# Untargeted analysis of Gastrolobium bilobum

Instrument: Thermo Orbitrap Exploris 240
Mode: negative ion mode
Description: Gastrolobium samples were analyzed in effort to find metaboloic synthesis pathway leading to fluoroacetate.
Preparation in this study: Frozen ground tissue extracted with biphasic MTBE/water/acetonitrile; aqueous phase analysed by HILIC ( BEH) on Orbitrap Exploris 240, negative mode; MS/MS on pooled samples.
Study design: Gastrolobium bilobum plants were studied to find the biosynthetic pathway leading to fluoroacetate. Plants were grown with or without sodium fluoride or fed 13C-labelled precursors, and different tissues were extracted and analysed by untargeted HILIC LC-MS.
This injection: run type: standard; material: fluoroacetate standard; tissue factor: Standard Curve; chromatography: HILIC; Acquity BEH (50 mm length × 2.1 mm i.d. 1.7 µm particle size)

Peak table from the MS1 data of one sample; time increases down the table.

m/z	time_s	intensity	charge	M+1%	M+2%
353.215	10	7.0e4	-	-	-
395.190	10	6.4e4	-	-	-
128.010	10	6.0e4	-	-	-
185.947	10	5.0e4	-	-	-
148.054	10	1.7e5	-	-	-
253.072	10	1.3e5	-	-	-
148.050	10	1.1e5	-	-	-
547.314	10	1.0e5	-	-	-
261.951	10	9.0e4	-	-	-
701.428	10	8.7e4	-	-	-
503.374	10	7.2e4	-	-	-
655.421	10	6.8e4	-	-	-
188.942	10	6.4e4	-	-	-
67.043	10	5.1e4	-	-	-
161.046	10	4.7e4	-	-	-
63.044	10	2.2e5	-	-	-
477.254	10	2.1e5	-	-	-
412.192	10	2.1e5	-	-	-
473.306	10	2.1e5	1	31	-
540.272	10	1.9e5	-	-	-
211.134	10	1.9e5	-	-	-
439.306	10	1.5e5	-	-	-
223.909	10	1.3e5	-	-	-
68.996	10	1.2e5	-	-	-
371.153	10	1.1e5	-	-	-
269.131	10	9.5e4	-	-	-
62.985	10	8.6e4	-	-	-
290.140	10	7.5e4	-	-	-
372.304	10	7.4e4	-	-	-
63.155	10	5.9e4	-	-	-
479.374	10	5.7e4	-	-	-
528.088	10	2.7e5	-	-	-
537.294	10	2.7e5	1	33	-
379.195	10	2.4e5	-	-	-
503.066	10	2.4e5	-	-	-
277.184	10	1.9e5	-	-	-
393.197	10	1.7e5	-	-	-
80.917	10	1.7e5	-	-	-
395.175	10	1.7e5	-	-	-
291.200	10	1.6e5	-	-	-
338.161	10	1.5e5	-	-	-
543.301	10	1.5e5	-	-	-
63.993	10	1.4e5	-	-	-
437.256	10	1.4e5	-	-	-
216.088	10	1.4e5	-	-	-
371.259	10	1.4e5	-	-	-
305.216	10	1.3e5	-	-	-
511.328	10	1.3e5	-	-	-
371.202	10	1.3e5	-	-	-
572.453	10	1.2e5	1	47	-
353.201	10	1.2e5	-	-	-
173.046	10	1.1e5	-	-	-
157.123	10	1.1e5	-	-	-
384.165	10	1.0e5	-	-	-
436.253	10	1.0e5	-	-	-
60.558	10	9.5e4	-	-	-
278.153	10	9.0e4	-	-	-
542.442	10	8.3e4	-	-	-
87.009	10	8.0e4	-	-	-
189.041	10	5.9e4	-	-	-
201.113	10	5.4e4	-	-	-
333.207	10	4.9e4	-	-	-
251.095	10	4.3e4	-	-	-
270.135	10	3.9e4	-	-	-
163.986	10	3.0e4	-	-	-
596.334	10	2.4e5	1	40	-
80.975	10	2.3e5	-	-	-
534.989	10	2.2e5	-	-	-
60.780	10	2.2e5	-	-	-
118.993	10	2.1e5	-	-	-
128.929	10	1.8e5	-	-	-
281.140	10	1.7e5	-	-	-
78.919	10	1.6e5	-	-	-
171.066	10	1.4e5	-	-	-
501.069	10	1.4e5	-	-	-
114.934	10	1.3e5	-	-	-
317.212	10	1.1e5	-	-	-
540.983	10	9.4e4	-	-	-
263.165	10	9.3e4	-	-	-
82.972	10	8.1e4	-	-	-
561.294	10	8.0e4	-	-	-
160.936	10	7.2e4	-	-	-
160.918	10	6.7e4	-	-	-
199.007	10	5.7e4	-	-	-
84.939	10	5.6e4	-	-	-
425.306	10	5.5e4	-	-	-
60.891	10	5.2e4	-	-	-
564.006	10	2.6e5	-	-	-
337.214	10	1.6e5	-	-	-
445.329	10	1.6e5	-	-	-
396.312	10	1.4e5	-	-	-
566.004	10	1.3e5	-	-	-
355.176	10	1.3e5	-	-	-
562.008	10	1.3e5	-	-	-
364.286	10	1.2e5	-	-	-
272.187	10	1.2e5	-	-	-
434.304	10	1.2e5	-	-	-
461.323	10	1.2e5	-	-	-
327.164	10	1.1e5	-	-	-
400.262	10	9.8e4	-	-	-
225.113	10	9.2e4	-	-	-
267.124	10	6.7e4	-	-	-
103.004	10	6.7e4	-	-	-
451.273	10	6.3e4	-	-	-
341.179	10	6.2e4	-	-	-
299.259	10	2.3e5	-	-	-
413.302	10	1.9e5	-	-	-
457.264	10	1.7e5	-	-	-
441.298	10	1.7e5	-	-	-
446.222	10	1.6e5	-	-	-
211.098	10	1.2e5	-	-	-
165.019	10	1.2e5	-	-	-
158.976	10	1.2e5	-	-	-
177.096	10	9.2e4	-	-	-
88.004	10	7.3e4	-	-	-
188.950	10	5.4e4	-	-	-
420.289	11	2.4e5	-	-	-
353.161	11	1.9e5	-	-	-
416.321	11	1.9e5	-	-	-
213.880	11	1.7e5	-	-	-
415.282	11	1.6e5	1	26	-
458.287	11	1.5e5	-	-	-
369.276	11	1.1e5	-	-	-
227.058	11	9.9e4	-	-	-
118.927	11	9.3e4	-	-	-
422.286	11	8.8e4	-	-	-
466.365	11	6.3e4	-	-	-
275.165	11	5.9e4	-	-	-
126.905	11	5.5e4	-	-	-
131.035	11	4.7e4	-	-	-
384.215	11	2.7e5	-	-	-
403.281	11	2.7e5	-	-	-
229.937	11	2.5e5	-	-	-
421.226	11	2.4e5	1	25	-
134.865	11	2.4e5	-	-	-
444.297	11	1.7e5	-	-	-
432.271	11	1.5e5	-	-	-
191.020	11	1.5e5	-	-	-
152.035	11	1.0e5	-	-	-
220.098	11	9.2e4	-	-	-
457.293	11	8.5e4	-	-	-
382.296	11	7.0e4	-	-	-
283.192	11	5.3e4	-	-	-
385.235	11	2.2e5	-	-	-
233.930	11	1.3e5	-	-	-
249.150	11	1.0e5	-	-	-
387.251	11	9.5e4	-	-	-
258.171	11	6.6e4	-	-	-
271.228	11	5.8e4	-	-	-
119.924	11	4.2e4	-	-	-
421.142	11	2.7e5	1	22	28
307.195	11	2.3e5	-	-	-
400.271	11	2.1e5	-	-	-
403.208	11	2.1e5	-	-	-
518.259	11	1.7e5	-	-	-
432.174	11	1.4e5	-	-	-
380.281	11	1.4e5	-	-	-
351.221	11	1.4e5	-	-	-
464.323	11	1.2e5	-	-	-
481.314	11	1.1e5	-	-	-
135.971	11	1.1e5	-	-	-
136.863	11	1.1e5	-	-	-
195.066	11	1.0e5	-	-	-
442.281	11	9.6e4	-	-	-
426.286	11	9.3e4	-	-	-
268.069	11	9.1e4	-	-	-
455.264	11	8.3e4	-	-	-
311.114	11	7.8e4	-	-	-
155.071	11	7.7e4	-	-	-
269.176	11	7.3e4	-	-	-
255.129	11	7.2e4	-	-	-
313.075	11	7.1e4	-	-	-
434.268	11	6.3e4	-	-	-
295.155	11	6.2e4	-	-	-
299.150	11	5.9e4	-	-	-
327.145	11	5.6e4	-	-	-
271.155	11	5.2e4	-	-	-
217.119	11	4.6e4	-	-	-
337.204	11	1.9e5	-	-	-
401.229	11	1.8e5	-	-	-
377.230	11	1.7e5	-	-	-
241.144	11	1.5e5	-	-	-
417.261	11	1.3e5	-	-	-
499.172	11	1.2e5	-	-	-
434.214	11	1.1e5	-	-	-
199.061	11	1.1e5	-	-	-
417.225	11	1.1e5	-	-	-
305.176	11	1.0e5	-	-	-
255.160	11	9.7e4	-	-	-
384.276	11	9.1e4	-	-	-
253.145	11	8.3e4	-	-	-
394.220	11	8.0e4	-	-	-
285.117	11	7.9e4	-	-	-
405.205	11	7.8e4	-	-	-
285.135	11	6.9e4	-	-	-
168.989	11	6.4e4	-	-	-
226.181	11	5.4e4	-	-	-
291.160	11	2.3e5	-	-	-
279.163	11	2.0e5	-	-	-
449.279	11	1.6e5	-	-	-
